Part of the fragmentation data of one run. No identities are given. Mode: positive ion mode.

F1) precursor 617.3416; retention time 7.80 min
181.086|917
209.115|2231
294.045|980
296.136|1278
321.089|613
322.128|7939
323.071|541
346.147|559
393.179|2277
409.068|690
409.321|743
410.112|446
421.234|10000
422.235|1743
469.209|466
527.553|485
535.130|474
550.119|938
571.000|593
572.131|691
573.111|755
580.161|429
598.153|1938
598.596|439
599.108|790
599.496|521
600.356|1129
601.203|1672

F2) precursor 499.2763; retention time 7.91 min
177.047|673
191.066|543
283.143|498
285.122|10000
286.129|2214
391.136|1339
392.113|414
393.199|359
409.186|1637
410.203|458
419.130|612
425.093|503
427.161|3108
428.051|388
435.151|559
437.183|5933
438.147|1637
453.175|374
455.196|857
463.165|1016
465.138|360
467.170|468
479.179|953
480.235|2522
481.120|5361
482.120|1360
482.296|701
483.201|2192

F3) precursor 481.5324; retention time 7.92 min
165.021|1333
177.030|1042
191.010|1481
227.108|815
283.155|1145
317.131|660
325.094|3364
377.138|761
391.160|830
395.166|8081
396.102|1052
397.182|1056
419.206|2205
420.099|693
421.136|4968
422.111|1197
435.135|1276
437.150|7637
438.184|2673
439.194|2450
445.146|1381
447.184|648
453.122|2903
454.132|660
462.187|826
463.151|10000
464.178|3062
465.224|2549

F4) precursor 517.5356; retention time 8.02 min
435.205|303
453.174|685
485.222|10000
486.215|2502
487.161|743
498.230|957
499.197|2197
500.230|617
501.218|759

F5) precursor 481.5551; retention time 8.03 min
165.062|959
187.076|709
191.038|3438
263.101|4143
283.076|1239
285.095|746
297.082|709
325.018|1344
393.196|701
395.155|5933
396.182|1411
401.174|753
409.224|683
419.158|2188
420.181|684
421.116|4563
435.213|1213
437.190|5679
438.141|1147
439.199|2305
445.138|745
451.117|759
452.290|620
453.172|2087
454.178|1114
463.150|10000
464.148|2808
465.112|1798

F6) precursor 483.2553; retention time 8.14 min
191.062|376
285.147|3220
286.159|680
297.134|339
353.190|531
354.189|395
377.167|826
395.202|10000
396.188|2440
421.151|7241
422.150|2744
423.198|389
439.173|1781
463.207|338
465.112|8271
465.742|339
466.122|1792

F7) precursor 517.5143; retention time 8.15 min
197.023|955
211.077|646
291.182|487
359.296|428
419.229|450
429.195|1072
436.233|464
443.244|510
449.120|453
450.152|690
463.199|719
465.158|493
467.210|3186
468.262|743
469.195|1362
471.259|478
472.087|556
481.198|2092
482.309|896
483.233|8110
484.210|1072
485.191|6367
486.196|2317
487.155|792
498.242|4724
499.210|10000
500.234|3267
501.198|7109

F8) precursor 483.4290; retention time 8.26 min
179.022|396
211.019|358
285.092|971
333.229|2456
345.238|330
353.204|619
373.235|565
377.191|668
378.113|364
383.205|996
395.210|4595
396.197|897
401.127|360
409.207|687
421.163|2661
422.158|896
423.253|433
427.174|1180
428.189|433
433.242|1511
434.181|361
439.118|814
451.264|860
464.136|381
464.376|313
465.204|10000
466.193|2529
467.242|635

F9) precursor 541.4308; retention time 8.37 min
218.881|378
315.115|682
459.208|472
465.249|528
477.155|630
478.132|457
505.187|572
509.147|1674
510.171|671
523.207|10000
524.216|2805
525.333|652

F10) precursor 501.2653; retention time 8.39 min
211.063|600
286.108|318
427.135|322
433.164|302
445.174|401
451.235|681
465.254|2180
466.238|670
482.291|524
483.216|10000
484.203|2791

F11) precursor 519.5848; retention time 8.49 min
451.223|458
465.257|1131
466.287|513
469.221|412
483.231|5522
484.236|1660
501.216|10000
502.198|2952

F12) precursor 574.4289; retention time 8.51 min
191.117|330
285.111|6118
286.103|1735
297.130|808
389.226|313
393.163|359
421.166|10000
422.178|2544
447.151|1270
448.116|641
464.568|336
465.119|3286
466.152|1121
521.138|325
530.217|573
539.253|861
540.113|332
555.310|649
556.204|605
557.286|1310
558.191|653

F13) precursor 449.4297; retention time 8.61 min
191.012|1210
285.127|1775
403.133|392
421.168|657
431.150|10000
432.170|3083

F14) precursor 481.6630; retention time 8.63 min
191.075|842
211.104|397
224.052|425
285.113|635
377.118|373
383.172|392
395.151|1426
401.183|354
409.171|369
419.120|438
421.154|2971
422.191|428
427.198|569
433.230|828
437.251|763
451.267|396
463.147|10000
464.130|2671
465.169|3887

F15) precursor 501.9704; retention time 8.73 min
211.068|327
373.207|416
383.117|310
433.130|424
451.191|465
453.260|1497
465.258|4829
466.224|1656
467.217|936
471.242|1342
483.240|10000
484.219|2673
485.185|1144

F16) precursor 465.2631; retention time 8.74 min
165.035|407
177.040|778
191.025|1510
192.032|384
197.029|428
229.049|627
243.064|486
247.141|417
281.106|392
283.123|621
285.110|2366
286.078|492
377.222|407
391.090|429
401.154|742
403.104|620
419.139|1188
421.220|2179
429.124|1152
430.174|606
433.196|765
437.167|941
445.256|583
446.317|433
447.137|10000
447.864|424
448.164|2235
449.139|613

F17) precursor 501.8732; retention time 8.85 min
211.056|466
373.219|750
421.191|620
422.220|390
425.235|498
433.161|514
451.212|581
453.259|1202
456.216|905
457.248|450
465.256|5122
466.223|1545
467.252|615
471.263|1340
482.183|1659
483.211|10000
484.208|2676
485.204|1162

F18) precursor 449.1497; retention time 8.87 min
145.070|558
161.053|706
163.068|1578
165.030|1002
177.050|1094
189.160|812
191.057|5664
201.072|621
203.090|964
205.043|617
215.130|524
216.071|552
217.071|889
229.071|514
241.146|529
267.152|530
283.073|1207
284.117|1235
285.144|10000
286.141|1967
297.112|2123
311.124|692
403.172|1123
421.197|2240
422.166|609
429.261|2588
431.138|6650
432.163|1892

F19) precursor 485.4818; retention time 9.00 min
164.964|558
179.035|505
183.017|762
197.033|1786
211.104|1137
213.003|391
265.108|697
267.089|2651
268.121|462
293.148|941
305.127|309
353.099|401
385.180|8457
386.201|2485
387.083|478
397.204|443
403.234|602
411.236|486
429.205|10000
430.173|3115
431.210|435
435.225|2014
436.292|431
441.211|454
453.234|1068
467.254|9844
468.265|3550
469.264|302

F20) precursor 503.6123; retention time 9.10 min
267.056|393
435.241|326
467.240|10000
468.250|3191
469.238|504
485.229|5430
486.211|902

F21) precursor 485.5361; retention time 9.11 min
196.945|552
210.952|564
267.128|755
385.168|2435
386.226|489
387.239|372
429.214|2294
430.161|530
431.170|325
435.262|995
467.243|10000
468.228|2415
469.232|493

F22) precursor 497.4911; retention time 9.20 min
285.161|1425
286.160|377
403.197|589
421.201|10000
422.198|2678
423.171|388
435.205|479
453.176|9004
454.202|2825
465.148|1700
466.077|454

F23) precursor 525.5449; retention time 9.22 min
164.961|341
218.996|340
289.082|412
393.309|433
395.144|385
415.248|389
475.267|578
493.202|459
507.227|10000
508.231|2517
509.237|1094
517.078|337

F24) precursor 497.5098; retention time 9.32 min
224.005|360
285.139|1691
286.194|375
403.164|451
421.169|10000
422.186|3215
423.164|447
453.194|8945
454.198|3108
465.167|1941
466.146|617
479.194|453
480.077|339
481.217|450

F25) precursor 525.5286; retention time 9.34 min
165.007|308
218.960|784
233.994|312
347.139|326
361.085|306
381.194|369
383.209|1628
391.122|995
409.224|662
416.257|317
433.168|668
434.188|454
449.230|681
451.112|306
460.178|364
475.177|782
478.522|418
480.196|2377
481.152|784
482.274|402
492.189|1542
493.191|2120
494.178|428
495.318|364
506.147|934
507.206|10000
508.192|2612
509.247|1287

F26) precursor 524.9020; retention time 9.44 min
165.013|1006
218.966|1899
267.054|576
314.211|507
315.284|497
373.130|718
375.320|779
383.252|2148
407.202|763
431.198|591
433.198|558
441.303|673
447.261|1326
449.336|733
455.207|523
459.200|837
473.120|1236
475.188|1166
479.142|1934
480.262|709
481.383|679
491.182|10000
492.250|2998
493.203|995
505.220|1947
506.159|967
507.258|2996
523.213|2527

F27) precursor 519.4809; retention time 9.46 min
184.054|3945
433.248|349
443.202|389
451.191|1232
452.269|542
465.224|668
475.134|1527
476.239|824
477.237|356
482.142|1069
482.539|309
483.227|3030
484.202|1151
485.259|735
486.155|587
488.166|620
488.525|307
488.970|319
500.240|4451
501.228|10000
502.186|2852
503.149|308
510.036|590

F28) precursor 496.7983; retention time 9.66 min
236.110|483
285.122|641
421.192|3503
422.143|1204
453.190|3274
454.179|569
465.126|819
477.306|497
478.325|10000
479.309|3262
480.277|467

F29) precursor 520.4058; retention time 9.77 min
184.041|3042
500.172|402
501.242|1028
502.306|10000
503.304|3025
504.283|331

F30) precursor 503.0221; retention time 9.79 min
451.231|364
465.259|497
467.226|473
483.259|7109
484.230|2549
485.230|10000
486.242|3425

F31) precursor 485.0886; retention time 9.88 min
178.988|964
183.118|504
197.009|1268
211.040|1027
215.040|390
265.068|368
267.104|1667
293.079|802
294.181|602
317.154|407
353.207|471
371.099|781
373.199|564
375.302|392
385.151|10000
386.147|1990
393.231|514
395.171|378
403.122|689
421.158|512
425.237|441
429.197|9800
430.199|3137
435.259|2091
451.231|747
465.206|942
467.236|9395
468.262|2607

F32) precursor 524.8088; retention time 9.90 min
383.220|314
391.240|423
409.137|600
447.195|2505
448.251|536
475.201|496
479.200|6270
480.146|2311
481.177|325
482.169|721
491.274|621
505.244|712
506.209|680
507.200|10000
508.166|2686

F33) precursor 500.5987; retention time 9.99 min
189.118|365
206.001|316
224.049|2495
257.201|515
259.232|444
400.140|359
465.247|656
466.282|319
482.239|10000
483.211|8423
484.236|1517

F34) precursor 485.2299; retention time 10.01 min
179.025|933
197.053|1387
211.042|1431
212.040|580
213.061|684
224.019|602
267.120|1799
293.122|863
350.331|1037
383.169|716
385.180|8955
386.203|2362
395.169|726
401.178|734
403.222|830
411.238|1022
427.175|1636
429.180|10000
430.210|2191
433.232|1722
435.239|1295
451.201|1268
452.195|591
453.275|699
465.223|9253
466.235|3179
467.279|9463
468.271|3271

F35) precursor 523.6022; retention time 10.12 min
180.069|2308
234.123|1802
235.056|343
244.087|10000
245.102|1537
246.081|501
262.099|9731
263.068|1318
280.135|3643
281.104|596
362.140|7026
363.170|1498
364.133|610
395.179|802
422.855|354
423.254|486
434.257|482
447.143|474
479.182|1033
480.163|419
504.298|519
505.269|490
507.259|1322

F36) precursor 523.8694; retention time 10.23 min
184.054|10000
185.049|580
244.096|938
262.088|842
280.102|521
362.132|365
381.246|487
383.267|503
419.147|418
433.239|756
434.185|389
447.177|426
449.256|324
461.202|358
476.180|334
478.288|321
479.198|1924
480.139|467
493.192|1356
504.310|8091
505.312|2217
506.326|701
507.227|955

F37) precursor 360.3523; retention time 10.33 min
156.043|401
163.106|352
170.069|446
175.134|1606
177.147|583
186.051|414
332.215|3154
333.217|795
342.156|10000
343.169|2114

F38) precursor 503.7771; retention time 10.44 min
467.281|3125
468.270|1588
485.212|10000
486.195|2620

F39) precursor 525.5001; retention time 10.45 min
173.118|693
218.933|981
219.888|404
233.977|333
269.222|409
351.136|463
381.228|425
393.266|6440
394.274|1198
450.307|351
451.230|626
461.124|1116
462.163|302
493.191|2524
494.226|549
507.225|10000
508.173|2200
509.221|410

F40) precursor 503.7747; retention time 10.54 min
467.234|2103
468.269|1299
485.249|10000
486.208|2869
487.210|349

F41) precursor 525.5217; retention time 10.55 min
218.985|778
234.034|447
269.132|892
377.228|492
381.125|389
383.189|404
393.294|4036
394.259|605
433.216|576
451.147|571
461.187|1538
462.195|374
464.316|1511
475.221|444
479.221|493
480.235|715
481.241|431
482.232|386
489.261|436
491.212|496
492.190|710
493.228|2025
494.216|903
505.252|439
506.260|608
507.195|10000
508.214|2900
509.211|706

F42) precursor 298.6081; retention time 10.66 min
145.141|374
165.033|3066
180.990|2213
187.024|2004
197.084|3650
256.271|796
256.991|3943
270.210|9087
275.740|2144
279.150|10000
280.228|3364

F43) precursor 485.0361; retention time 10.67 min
179.030|506
196.990|602
211.024|743
267.088|606
317.154|406
369.141|378
373.150|368
383.129|688
385.167|1140
386.155|419
395.149|523
401.155|558
421.141|459
422.231|413
423.263|300
427.183|1398
428.242|373
429.120|839
433.216|2074
434.206|361
435.212|900
451.213|1548
452.227|504
453.261|428
465.251|9814
466.273|2681
467.245|10000
468.214|3562

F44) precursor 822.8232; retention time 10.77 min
266.045|1218
267.015|374
282.027|750
284.102|454
384.153|7939
385.114|1255
386.162|425
400.123|3855
401.130|1400
402.199|422
418.148|368
545.250|1437
546.182|869
561.188|3577
562.108|343
579.188|313
645.249|4548
646.257|1724
661.234|10000
662.228|3838
663.209|1571
764.250|407

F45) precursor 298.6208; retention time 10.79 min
133.055|336
149.959|699
157.147|398
163.092|708
177.084|457
179.948|975
183.078|3203
196.866|344
199.928|391
229.099|1276
240.147|429
241.116|500
261.159|1732
265.178|814
278.802|306
279.154|10000
280.203|2467

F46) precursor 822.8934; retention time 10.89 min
266.085|561
384.147|3223
385.185|1082
400.158|2334
401.109|523
402.147|903
545.222|726
561.209|1514
562.240|363
563.238|1160
645.220|1622
646.266|807
661.290|5493
662.278|1636
663.269|10000
764.307|5005
765.291|2386
766.248|360

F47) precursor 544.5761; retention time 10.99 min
175.114|1444
187.157|314
197.079|352
213.104|452
269.176|566
375.382|355
377.298|10000
378.272|2849
379.323|417
393.258|2032
394.274|550
411.311|1454
412.264|571
510.245|398

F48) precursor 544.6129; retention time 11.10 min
173.087|634
175.069|1234
185.177|425
186.996|330
197.099|329
215.170|643
251.091|421
267.130|558
269.127|630
285.082|311
323.216|465
375.212|360
377.302|10000
378.319|2820
379.263|587
393.347|2106
394.351|880
411.297|1824

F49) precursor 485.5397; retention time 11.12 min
267.096|436
385.197|1543
386.174|342
429.218|1357
430.195|336
435.305|466
467.229|10000
468.228|3325
469.255|489

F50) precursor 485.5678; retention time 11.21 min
179.020|301
182.972|322
196.992|1030
210.974|1322
267.111|685
293.100|731
323.164|333
353.162|322
371.243|419
385.178|7173
386.159|1832
397.187|419
403.201|660
411.241|340
429.191|7344
430.208|1412
431.270|432
435.208|950
453.142|305
467.235|10000
468.253|2944
469.221|731

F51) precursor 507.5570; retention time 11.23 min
219.015|8418
241.137|2910
321.284|2196
328.960|3003
348.930|3198
349.173|3450
350.139|2305
364.252|4414
369.281|5327
373.185|3208
374.294|2291
375.181|5747
415.200|3315
419.088|2939
431.187|5923
432.073|2595
438.109|3591
443.166|8877
449.419|2537
462.088|2678
464.334|2352
473.147|2196
477.176|3745
488.190|4409
489.189|10000
490.313|2903
491.093|3650
491.391|2206

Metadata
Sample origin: Fungi
Mass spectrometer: amaZon X
Preparation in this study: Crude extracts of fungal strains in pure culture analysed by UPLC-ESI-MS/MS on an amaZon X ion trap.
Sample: setting: root endosphere isolate; material: crude extract of pure fungal culture; method: UPLC-ESI-MS/MS, amaZon X
Data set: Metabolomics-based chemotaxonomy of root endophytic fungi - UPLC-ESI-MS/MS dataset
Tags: Endophytes, Fungi
Accession: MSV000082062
